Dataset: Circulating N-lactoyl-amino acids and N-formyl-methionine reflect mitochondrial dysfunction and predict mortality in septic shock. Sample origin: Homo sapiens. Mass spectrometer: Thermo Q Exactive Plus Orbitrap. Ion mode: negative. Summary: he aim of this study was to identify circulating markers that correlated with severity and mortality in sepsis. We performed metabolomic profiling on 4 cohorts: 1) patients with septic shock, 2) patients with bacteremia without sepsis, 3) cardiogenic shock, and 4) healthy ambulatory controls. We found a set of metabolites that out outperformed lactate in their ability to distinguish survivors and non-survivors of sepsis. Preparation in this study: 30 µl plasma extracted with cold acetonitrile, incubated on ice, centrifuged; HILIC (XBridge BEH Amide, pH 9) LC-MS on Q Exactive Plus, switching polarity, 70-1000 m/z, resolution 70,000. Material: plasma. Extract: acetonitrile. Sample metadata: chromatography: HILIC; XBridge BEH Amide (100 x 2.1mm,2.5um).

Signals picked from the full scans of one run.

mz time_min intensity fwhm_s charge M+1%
156.991 5.48 4.0e8 14 1 5
352.945 5.48 3.7e7 9 1 9
254.968 5.48 2.2e7 12 1 7
450.922 5.48 1.7e7 8 1 12
548.899 5.48 5.8e6 8 1 13
310.934 5.48 5.6e6 13 1 7
91.050 5.48 4.4e6 5 - -
408.911 5.48 4.0e6 12 1 11
646.876 5.48 2.0e6 8 1 18
506.888 5.48 1.7e6 10 1 12
139.976 5.50 8.0e6 14 1 4
158.970 5.50 2.9e6 19 1 3
88.041 5.52 2.5e7 3 1 5
130.051 5.52 3.1e6 3 1 6
156.998 5.52 2.7e6 12 - -
228.028 5.52 1.4e6 6 1 11
91.051 5.54 9.1e7 6 - -
189.028 5.54 6.7e7 6 1 2
186.017 5.54 2.5e7 5 1 5
221.064 5.54 2.1e7 5 - -
218.054 5.54 1.6e7 5 1 3
384.982 5.54 6.1e6 6 1 6
482.959 5.54 3.3e6 6 1 9
287.005 5.54 3.0e6 5 1 4
215.044 5.54 2.8e6 5 - -
381.972 5.54 2.2e6 6 1 12
156.996 5.54 2.0e6 13 - -
223.062 5.54 1.5e6 5 - -
370.078 5.54 1.3e6 6 1 19
88.041 5.56 3.7e7 6 1 3
260.076 5.56 4.1e6 5 - -
326.016 5.56 1.6e6 6 - -
257.066 5.56 1.5e6 5 - -
423.994 5.56 1.3e6 6 - -
228.039 5.58 1.4e7 6 1 7
130.062 5.58 1.2e7 6 1 4
91.059 5.58 1.6e6 5 - -
231.058 5.58 1.5e6 6 - -
133.081 5.58 1.4e6 5 - -
114.980 5.60 3.3e6 19 1 2
113.024 5.60 2.6e6 6 - -
137.996 5.60 1.8e6 10 1 4
201.125 5.62 4.1e6 6 1 9
119.017 5.62 1.6e6 6 - -
165.040 5.64 4.2e7 6 1 6
129.019 5.64 2.4e6 8 1 6
216.028 5.64 1.6e6 7 - -
195.051 5.65 4.8e7 6 1 7
229.176 5.65 5.8e6 5 1 9
146.082 5.65 3.3e6 6 1 8
191.020 5.65 2.6e6 8 1 8
152.120 5.65 2.1e6 5 - -
147.030 5.65 1.6e6 7 - -
118.051 5.67 3.8e7 6 1 5
135.030 5.67 9.8e6 7 1 5
220.119 5.67 6.9e6 6 1 10
298.114 5.67 2.9e6 5 - -
145.014 5.69 6.9e6 3 - -
202.072 5.69 3.8e6 5 - -
101.025 5.69 3.7e6 5 1 5
315.042 5.69 2.3e6 5 - -
200.054 5.71 9.6e6 3 - -
173.054 5.71 3.6e6 5 - -
238.994 5.71 3.0e6 6 - -
113.025 5.71 2.3e6 3 - -
119.017 5.71 1.6e6 5 - -
278.987 5.71 1.4e6 3 - -
170.044 5.71 1.3e6 6 - -
320.997 5.73 7.8e6 7 1 8
403.000 5.73 6.7e6 8 1 12
141.072 5.73 1.9e6 5 - -
158.035 5.75 9.4e6 6 - -
141.011 5.75 7.7e6 6 - -
156.028 5.75 6.0e6 6 1 7
485.004 5.75 5.0e6 8 1 14
76.032 5.75 3.8e6 6 - -
567.007 5.75 3.5e6 8 1 16
322.041 5.75 3.4e6 6 - -
404.044 5.75 2.5e6 6 - -
320.034 5.75 2.4e6 6 - -
74.025 5.75 2.3e6 7 - -
649.010 5.75 2.2e6 8 1 19
240.038 5.75 1.9e6 6 - -
127.001 5.77 4.5e6 36 - -
141.073 5.77 3.2e6 9 - -
141.009 5.77 2.6e6 11 - -
486.047 5.77 2.0e6 5 - -
402.037 5.77 1.7e6 6 - -
140.999 5.77 1.7e6 6 - -
141.008 5.77 1.5e6 10 - -
568.050 5.77 1.4e6 5 - -
124.002 5.79 3.0e7 34 1 4
141.023 5.79 7.6e6 36 - -
305.042 5.79 1.5e6 34 - -
141.022 5.81 4.8e6 37 - -
141.011 5.87 6.7e6 36 - -
141.035 5.87 1.7e6 10 - -
145.062 5.90 2.5e7 5 1 6
227.065 5.90 2.3e7 5 1 8
309.068 5.90 7.5e6 5 1 9
